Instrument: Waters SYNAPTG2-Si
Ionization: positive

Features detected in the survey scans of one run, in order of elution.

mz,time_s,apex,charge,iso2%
423.956,64,3.5e3,-,-
411.926,64,3.2e3,-,-
374.944,64,2.9e3,-,-
471.913,64,2.9e3,-,-
598.874,64,2.8e3,-,-
373.946,64,2.1e3,-,-
538.890,64,2.0e3,1,-
424.958,64,2.0e3,-,-
256.930,64,1.8e3,-,-
446.874,64,1.4e3,-,-
494.072,64,1.3e3,-,-
570.549,64,1.3e3,-,-
498.910,65,1.1e4,1,24
284.928,65,1.0e4,1,28
296.943,65,9.7e3,-,-
497.911,65,7.8e3,-,-
330.932,65,7.3e3,-,-
399.097,65,6.8e3,1,-
242.952,65,5.4e3,-,-
298.942,65,4.0e3,-,-
241.955,65,3.8e3,-,-
271.948,65,3.7e3,-,-
297.945,65,3.4e3,-,-
239.968,65,2.7e3,-,-
288.956,65,2.2e3,-,-
287.961,65,1.9e3,-,-
552.869,65,1.9e3,-,-
332.931,65,1.8e3,-,-
300.843,66,6.4e3,-,-
272.946,66,6.3e3,-,-
472.908,66,6.3e3,-,-
534.877,66,5.7e3,-,-
314.952,66,5.0e3,-,-
516.887,66,4.5e3,-,-
285.128,66,4.5e3,-,-
316.953,66,3.9e3,-,-
472.575,66,2.1e3,-,-
332.124,66,1.6e3,-,-
514.560,66,1.6e3,-,-
458.584,66,1.5e3,-,-
447.576,66,1.2e3,-,-
570.276,68,1.0e4,-,-
526.238,68,5.2e3,-,-
189.025,68,5.0e3,-,-
596.291,68,2.9e3,-,-
559.250,68,2.8e3,-,-
541.237,68,1.7e3,-,-
497.087,69,1.1e4,-,-
129.003,69,9.8e3,-,-
360.172,69,9.7e3,-,-
210.994,69,5.1e3,1,-
541.054,69,4.7e3,-,-
320.654,69,4.6e3,-,-
421.054,69,4.0e3,-,-
203.345,69,3.8e3,-,-
391.102,69,2.9e3,-,-
299.148,69,2.0e3,-,-
585.285,69,2.0e3,-,-
222.993,69,1.2e3,-,-
391.059,70,9.8e3,1,-
225.010,70,6.8e3,-,-
439.218,70,5.5e3,-,-
345.053,70,5.3e3,-,-
162.076,70,5.2e3,-,-
469.069,70,4.5e3,-,-
194.103,70,4.2e3,-,-
291.154,70,3.8e3,-,-
568.261,70,3.1e3,-,-
97.027,70,2.9e3,-,-
273.144,70,2.7e3,-,-
538.248,70,2.7e3,-,-
331.036,70,2.7e3,-,-
144.066,70,2.2e3,-,-
158.997,70,1.9e3,-,-
303.029,70,1.7e3,-,-
203.447,70,1.5e3,-,-
104.107,71,1.2e4,-,-
394.090,71,1.2e4,2,-
406.079,71,1.1e4,2,-
403.083,71,1.1e4,2,-
304.059,71,1.1e4,2,-
456.109,71,1.1e4,-,-
566.282,71,1.0e4,-,-
375.164,71,1.0e4,-,-
593.292,71,1.0e4,-,-
185.021,71,1.0e4,-,-
188.084,71,1.0e4,-,-
402.077,71,9.7e3,2,-
275.052,71,8.9e3,-,-
421.089,71,8.5e3,1,39
347.065,71,8.2e3,1,-
185.061,71,7.4e3,-,-
446.101,71,7.3e3,-,-
321.036,71,7.1e3,-,-
224.027,71,6.2e3,-,-
404.087,71,6.0e3,-,-
414.067,71,5.9e3,2,-
82.998,71,5.6e3,-,-
274.045,71,5.5e3,-,-
462.079,71,5.5e3,-,-
